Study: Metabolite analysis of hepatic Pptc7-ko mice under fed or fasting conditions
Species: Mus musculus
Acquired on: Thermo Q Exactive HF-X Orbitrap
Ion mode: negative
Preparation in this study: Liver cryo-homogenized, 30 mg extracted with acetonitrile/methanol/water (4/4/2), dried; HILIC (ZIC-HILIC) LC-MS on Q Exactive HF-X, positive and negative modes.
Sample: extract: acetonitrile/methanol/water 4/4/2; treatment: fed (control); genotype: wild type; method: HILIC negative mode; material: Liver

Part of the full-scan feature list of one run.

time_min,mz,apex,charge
11.97,353.209,6.6e5,-
11.97,388.911,6.5e5,-
11.97,192.957,5.6e5,-
11.97,646.876,3.9e6,1
11.97,532.925,3.2e6,1
11.97,368.912,1.8e6,1
11.97,504.845,8.8e5,1
11.97,602.821,8.2e5,1
11.97,356.940,8.2e5,-
11.97,662.842,6.5e5,-
11.97,436.906,6.3e5,-
11.97,588.834,6.2e5,-
11.97,154.876,6.1e5,-
11.97,466.834,6.0e5,1
11.97,158.858,5.4e5,-
11.98,564.866,1.2e6,1
11.98,330.956,8.3e5,-
11.98,428.878,6.7e5,-
11.99,157.576,5.8e5,-
12.00,157.027,2.7e6,-
12.00,338.968,1.6e6,-
12.00,157.094,6.7e5,-
12.01,88.039,1.9e6,-
12.04,162.939,3.3e6,-
12.04,156.888,6.0e5,-
12.05,314.905,5.9e5,-
12.06,78.958,2.6e6,-
12.06,390.893,6.8e5,-
12.06,140.928,5.8e5,-
12.07,418.974,4.8e6,1
12.07,140.984,1.7e6,-
12.07,516.951,1.5e6,1
12.07,116.024,1.5e6,1
12.07,240.992,1.2e6,-
12.07,239.997,9.9e5,-
12.07,376.963,6.3e5,-
12.09,91.029,1.0e6,-
12.10,141.127,2.0e6,-
12.10,420.972,8.7e5,-
12.10,298.931,7.7e5,-
12.10,194.939,7.7e5,-
12.10,598.953,5.7e5,-
12.11,500.977,2.1e6,1
12.11,374.919,9.2e5,-
12.11,278.986,7.3e5,-
12.12,322.994,1.0e6,-
12.12,140.605,7.3e5,-
12.12,141.429,6.9e5,-
12.14,322.000,1.3e6,-
12.14,360.989,1.1e6,-
12.14,116.971,1.1e6,-
12.14,582.980,1.0e6,-
12.14,291.007,6.3e5,-
12.15,485.003,3.8e6,1
12.15,456.923,6.5e5,-
12.15,380.935,5.8e5,-
12.15,352.937,5.5e5,-
12.16,469.029,5.0e6,1
12.16,551.032,1.6e6,1
12.16,567.006,1.5e6,1
12.16,345.015,1.3e6,-
12.16,263.012,1.3e6,-
12.16,276.943,1.2e6,-
12.16,260.976,8.1e5,-
12.16,649.009,6.8e5,-
12.16,440.949,6.6e5,-
12.16,171.027,6.2e5,-
12.16,254.961,3.8e6,-
12.16,178.972,3.0e6,-
12.16,181.009,1.7e6,-
12.16,358.945,1.2e6,-
12.16,282.957,9.9e5,-
12.16,154.876,8.0e5,-
12.16,209.004,7.6e5,-
12.16,222.804,6.6e5,-
12.16,127.996,6.6e5,-
12.16,225.994,6.6e5,-
12.17,141.127,3.5e6,-
12.17,99.005,1.8e6,-
12.18,122.021,8.9e5,-
12.19,141.514,6.3e5,-
12.20,85.003,6.8e5,-
12.22,88.039,1.7e6,-
12.24,82.953,1.6e6,-
12.25,140.928,6.4e5,-
12.26,124.006,4.0e6,-
12.26,140.908,3.2e6,-
12.26,148.969,6.7e5,-
12.28,123.901,6.2e5,-
12.29,141.123,1.8e6,-
12.29,156.863,7.6e5,-
12.29,146.850,6.5e5,-
12.30,155.124,7.7e5,-
12.30,76.969,5.5e5,-
12.31,140.986,1.1e6,-
12.31,141.048,7.6e5,-
12.33,101.023,1.9e6,-
12.34,330.902,1.0e6,1
12.34,387.117,7.9e5,1
12.35,127.000,1.5e6,-
12.35,140.985,1.2e6,-
12.36,101.023,2.0e6,-
12.41,202.938,2.0e6,-
12.42,221.060,9.1e5,-
12.42,204.936,8.3e5,-
12.42,124.006,4.4e6,-
12.45,140.908,1.5e6,-
12.45,154.876,1.2e6,-
12.45,172.810,1.1e6,-
12.45,68.013,6.4e5,-
12.45,173.102,5.7e5,-
12.46,96.975,1.5e6,-
12.46,91.029,1.2e6,1
12.48,88.039,1.6e6,-
12.48,253.086,1.3e6,1
12.54,136.990,1.5e6,-
12.54,154.964,5.5e5,-
12.55,133.013,1.7e6,1
12.56,124.001,1.3e6,-
12.57,88.039,1.5e6,-
12.57,172.917,5.4e5,-
12.61,120.037,1.2e6,-
12.64,133.013,1.8e6,-
12.64,141.047,6.0e5,-
12.67,174.947,2.2e6,-
12.72,84.950,9.5e5,-
12.75,88.039,1.5e6,-
12.75,76.969,1.0e6,-
12.76,124.001,1.2e6,-
12.77,140.985,1.3e6,-
12.86,78.958,5.2e6,-
12.86,217.989,2.5e6,-
12.86,222.014,1.9e6,-
12.86,295.966,1.8e6,-
12.87,373.943,5.7e5,-
12.88,88.039,1.5e6,1
12.89,136.990,1.8e6,-
12.89,140.985,1.1e6,-
12.90,116.024,1.2e6,-
12.91,124.006,6.6e5,-
12.95,76.969,9.9e5,-
12.98,84.950,1.0e6,-
12.98,140.985,9.9e5,-
12.99,95.979,1.0e6,-
13.02,141.124,5.5e5,-
13.04,154.027,6.8e5,-
13.07,172.997,6.3e5,-
13.07,136.935,5.9e5,-
13.08,234.914,6.7e5,-
13.09,116.928,8.7e5,-
13.09,172.915,6.1e5,-
13.12,88.039,1.3e6,-
13.13,306.076,7.4e5,-
13.14,154.875,9.0e5,-
13.14,172.809,8.2e5,-
13.14,140.907,5.6e5,-
13.16,140.985,1.1e6,-
13.16,155.125,9.1e5,-
13.16,173.103,8.5e5,-
13.16,141.124,5.6e5,-
13.18,76.969,1.1e6,-
13.19,78.958,1.4e6,-
13.20,168.042,7.7e5,-
13.22,140.985,1.2e6,-
13.22,154.965,6.7e5,-
13.25,133.013,2.2e6,-
13.30,84.950,1.4e6,-
13.31,76.969,1.1e6,-
13.32,252.924,1.2e6,-
13.34,120.037,1.1e6,-
13.35,154.875,1.2e6,-
13.35,155.125,1.1e6,-
13.35,172.809,1.1e6,-
13.35,173.103,9.9e5,-
13.35,141.123,5.9e5,-
13.38,116.928,8.1e5,-
13.38,140.907,6.3e5,-
13.38,232.693,5.5e5,-
13.41,155.035,6.9e5,-
13.42,136.935,5.7e5,-
13.46,136.990,2.1e6,-
13.47,76.969,1.1e6,-
13.48,91.029,1.4e6,-
13.49,172.916,6.5e5,-
13.56,96.969,2.9e6,-
13.56,155.124,8.4e5,-
13.58,156.990,4.8e6,-
13.59,173.000,6.4e5,-
13.61,136.990,2.2e6,-
13.63,101.023,1.4e6,-
13.64,91.029,1.2e6,-
13.65,84.950,1.6e6,-
13.67,140.985,1.2e6,-
13.68,124.006,2.2e6,-
13.69,136.990,2.1e6,-
13.74,116.927,7.8e5,-
13.75,130.956,8.2e5,-
13.76,136.990,2.3e6,-
13.77,76.969,1.1e6,-
13.78,133.013,1.9e6,-
